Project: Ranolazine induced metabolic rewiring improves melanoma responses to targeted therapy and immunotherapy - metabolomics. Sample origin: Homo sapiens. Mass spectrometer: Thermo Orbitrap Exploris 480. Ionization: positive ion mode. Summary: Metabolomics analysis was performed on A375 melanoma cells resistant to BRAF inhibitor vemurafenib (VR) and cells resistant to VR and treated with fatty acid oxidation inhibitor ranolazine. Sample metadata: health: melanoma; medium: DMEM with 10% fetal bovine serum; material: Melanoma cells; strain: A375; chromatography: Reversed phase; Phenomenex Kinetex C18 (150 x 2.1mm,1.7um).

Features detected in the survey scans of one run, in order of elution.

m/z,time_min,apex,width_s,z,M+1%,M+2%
143.081,3.19,6.5e4,1,-,-,-
71.060,3.19,6.0e4,5,-,-,-
142.098,3.19,5.8e4,5,-,-,-
123.055,3.19,5.3e4,1,-,-,-
328.321,3.19,4.9e4,2,-,-,-
102.092,3.19,4.8e4,20,-,-,-
84.044,3.19,4.5e4,2,-,-,-
147.067,3.19,4.5e4,2,-,-,-
175.090,3.19,4.2e4,1,-,-,-
188.093,3.19,4.1e4,1,-,-,-
102.055,3.19,4.1e4,1,-,-,-
84.056,3.19,3.9e4,4,-,-,-
586.374,3.20,3.4e5,2,1,37,-
102.128,3.20,1.1e5,24,-,-,-
227.408,3.20,9.6e4,4,-,-,-
607.303,3.20,7.8e4,2,-,-,-
591.329,3.20,2.0e5,2,1,50,9
381.131,3.21,5.7e4,3,-,-,-
95.061,3.22,3.5e5,2,-,-,-
248.148,3.22,1.1e5,3,2,29,-
359.316,3.22,4.1e5,2,1,24,-
341.305,3.22,1.9e5,2,1,25,-
268.661,3.22,5.8e4,2,-,-,-
862.626,3.22,5.3e4,5,-,-,-
202.109,3.23,1.3e5,4,-,-,-
169.145,3.23,1.0e5,2,-,-,-
183.160,3.23,4.8e4,1,-,-,-
88.095,3.23,3.8e4,6,-,-,-
146.980,3.25,2.5e5,1,-,-,-
110.020,3.26,8.0e5,4,-,-,-
154.134,3.26,9.0e4,4,-,-,-
110.522,3.26,7.1e4,4,-,-,-
139.123,3.26,4.7e4,4,-,-,-
140.082,3.28,6.3e5,1,-,-,-
142.134,3.28,6.1e4,2,-,-,-
87.092,3.29,8.1e5,1,-,-,-
128.118,3.29,6.6e5,1,1,6,-
97.076,3.29,4.7e5,1,1,5,-
126.103,3.29,4.3e5,1,-,-,-
111.092,3.29,4.2e5,1,1,7,-
163.098,3.29,4.0e5,2,-,-,-
110.071,3.29,3.6e5,1,1,5,-
112.087,3.29,3.3e5,2,-,-,-
95.061,3.29,3.1e5,1,-,-,-
153.113,3.29,2.7e5,3,1,9,-
101.071,3.29,2.5e5,2,-,-,-
122.071,3.29,2.3e5,1,-,-,-
70.065,3.29,1.7e5,1,-,-,-
167.129,3.29,1.6e5,4,1,12,-
151.098,3.29,1.5e5,2,-,-,-
138.103,3.29,1.4e5,3,-,-,-
155.129,3.29,1.3e5,4,-,-,-
140.118,3.29,1.1e5,1,-,-,-
131.082,3.29,1.1e5,2,-,-,-
169.145,3.29,1.1e5,2,-,-,-
109.076,3.29,1.0e5,1,-,-,-
72.081,3.29,1.0e5,2,-,-,-
152.118,3.29,1.0e5,2,-,-,-
114.103,3.29,9.2e4,3,-,-,-
194.140,3.29,9.1e4,2,-,-,-
125.107,3.29,8.3e4,2,-,-,-
101.107,3.29,7.7e4,3,-,-,-
179.129,3.29,7.4e4,4,-,-,-
181.145,3.29,7.4e4,4,-,-,-
119.086,3.29,6.8e4,2,-,-,-
127.087,3.29,6.4e4,4,-,-,-
76.039,3.29,6.0e4,3,-,-,-
175.098,3.29,5.8e4,3,-,-,-
115.050,3.29,5.5e4,3,-,-,-
143.082,3.29,4.9e4,4,-,-,-
196.156,3.29,4.7e4,4,-,-,-
166.134,3.29,4.5e4,3,-,-,-
227.409,3.29,8.6e4,3,-,-,-
90.977,3.29,8.3e4,16,-,-,-
171.160,3.29,5.3e4,1,-,-,-
114.091,3.29,3.9e4,8,-,-,-
628.195,3.29,4.6e4,2,1,53,42
111.020,3.30,2.2e5,2,-,-,-
146.980,3.30,2.1e5,1,-,-,-
300.113,3.30,7.7e4,24,-,-,-
128.118,3.30,4.8e5,2,-,-,-
115.087,3.30,7.6e4,4,-,-,-
591.329,3.31,3.8e4,2,-,-,-
386.275,3.32,2.1e5,5,2,47,-
565.429,3.32,1.3e5,5,-,-,-
80.037,3.32,1.3e5,6,-,-,-
768.589,3.32,8.2e4,3,1,48,-
745.593,3.32,7.0e4,3,-,-,-
795.609,3.32,7.0e4,3,-,-,-
268.661,3.32,6.8e4,5,-,-,-
820.622,3.32,5.4e4,3,1,53,-
689.559,3.32,4.1e4,3,-,-,-
123.079,3.33,7.3e5,3,-,-,-
163.098,3.33,5.5e5,3,-,-,-
79.029,3.33,8.3e4,30,-,-,-
149.095,3.33,6.0e4,3,-,-,-
735.573,3.33,3.6e5,3,1,25,5
730.539,3.33,2.3e5,3,-,-,-
774.601,3.33,2.2e5,3,1,46,13
704.523,3.33,1.7e5,3,1,37,9
744.589,3.33,1.4e5,3,-,-,-
810.603,3.33,1.3e5,3,1,52,-
100.063,3.33,1.1e5,3,-,-,-
812.617,3.33,1.1e5,3,-,-,-
267.268,3.33,9.7e4,2,1,17,-
719.578,3.33,6.7e4,4,-,-,-
743.542,3.33,5.7e4,3,-,-,-
783.069,3.33,5.4e4,3,-,-,-
675.544,3.33,5.2e4,3,1,46,-
837.620,3.33,5.2e4,3,-,-,-
739.606,3.34,4.2e5,3,-,-,-
794.606,3.34,1.2e5,4,-,-,-
795.574,3.34,9.5e4,3,-,-,-
84.621,3.34,9.1e4,3,-,-,-
87.401,3.34,8.6e4,3,-,-,-
754.539,3.34,7.5e4,3,-,-,-
376.342,3.34,7.2e4,2,-,-,-
748.586,3.34,6.3e4,3,1,48,-
800.617,3.34,5.7e4,3,-,-,-
741.613,3.34,5.1e4,3,-,-,-
678.507,3.34,4.8e4,3,-,-,-
777.562,3.34,4.7e4,4,-,-,-
778.575,3.34,4.4e4,5,-,-,-
764.559,3.34,4.4e4,4,-,-,-
81.619,3.34,3.9e4,3,-,-,-
734.570,3.35,8.3e5,3,-,-,-
788.607,3.35,2.2e5,3,-,-,-
740.610,3.35,1.9e5,3,-,-,-
746.571,3.35,1.6e5,3,-,-,-
718.574,3.35,1.5e5,3,-,-,-
772.586,3.35,1.5e5,3,1,48,-
565.931,3.35,1.2e5,4,2,36,-
742.539,3.35,1.2e5,5,-,-,-
763.594,3.35,1.1e5,3,-,-,-
836.617,3.35,8.7e4,3,-,-,-
781.558,3.35,8.5e4,3,-,-,-
175.098,3.35,8.5e4,1,-,-,-
538.520,3.35,7.7e4,5,1,39,-
746.606,3.35,6.8e4,3,-,-,-
813.620,3.35,6.2e4,4,-,-,-
770.607,3.35,4.7e4,3,-,-,-
717.526,3.35,4.5e4,4,-,-,-
248.148,3.36,1.7e5,12,2,30,-
560.501,3.36,1.1e5,5,1,44,-
685.436,3.36,7.7e4,7,1,50,-
313.274,3.36,6.4e4,1,1,24,-
181.108,3.37,4.0e4,1,-,-,-
381.131,3.38,7.0e4,24,-,-,-
128.118,3.39,6.1e5,1,-,-,-
100.063,3.39,1.5e5,1,-,-,-
70.065,3.39,1.4e5,2,-,-,-
114.103,3.39,1.0e5,1,-,-,-
125.107,3.39,7.8e4,2,-,-,-
141.085,3.39,7.0e4,2,-,-,-
140.068,3.41,1.7e5,12,-,-,-
110.522,3.41,3.8e4,3,-,-,-
72.044,3.41,1.0e5,6,-,-,-
175.098,3.41,5.1e4,1,-,-,-
70.065,3.42,1.5e5,2,-,-,-
188.093,3.43,5.1e4,4,-,-,-
668.452,3.43,3.8e4,9,-,-,-
72.081,3.43,9.5e4,3,-,-,-
87.092,3.44,6.7e5,2,1,4,-
152.118,3.44,1.0e5,3,-,-,-
131.082,3.44,8.6e4,9,-,-,-
647.392,3.44,7.5e5,7,1,39,8
663.366,3.44,1.1e5,6,1,36,-
550.408,3.44,7.5e4,2,1,28,-
704.452,3.44,7.0e4,8,1,68,-
693.398,3.44,6.2e4,4,1,43,-
605.345,3.44,4.1e4,2,-,-,-
146.980,3.46,2.1e5,6,-,-,-
95.061,3.46,3.6e5,4,1,4,-
98.071,3.46,2.6e5,4,-,-,-
284.295,3.46,2.3e5,3,1,17,-
96.068,3.46,2.2e5,2,-,-,-
100.039,3.46,1.1e5,4,-,-,-
121.064,3.46,7.7e4,7,-,-,-
141.066,3.46,3.9e4,5,-,-,-
117.066,3.46,3.8e4,5,-,-,-
87.092,3.47,7.2e5,3,-,-,-
163.098,3.47,5.9e5,4,1,8,-
128.118,3.47,5.8e5,4,1,7,-
97.076,3.47,4.7e5,4,1,4,-
126.103,3.47,4.6e5,4,-,-,-
111.092,3.47,4.1e5,4,-,-,-
110.071,3.47,3.9e5,7,-,-,-
112.087,3.47,3.3e5,4,-,-,-
122.071,3.47,2.7e5,7,1,7,-
101.071,3.47,2.3e5,7,-,-,-
136.087,3.47,2.2e5,5,-,-,-
84.081,3.47,2.1e5,7,-,-,-
107.061,3.47,2.1e5,6,-,-,-
149.082,3.47,2.0e5,6,-,-,-
99.092,3.47,1.8e5,4,-,-,-
138.103,3.47,1.7e5,7,-,-,-
82.053,3.47,1.6e5,4,-,-,-
161.082,3.47,1.5e5,2,-,-,-
70.065,3.47,1.5e5,2,-,-,-
202.109,3.47,1.5e5,6,-,-,-
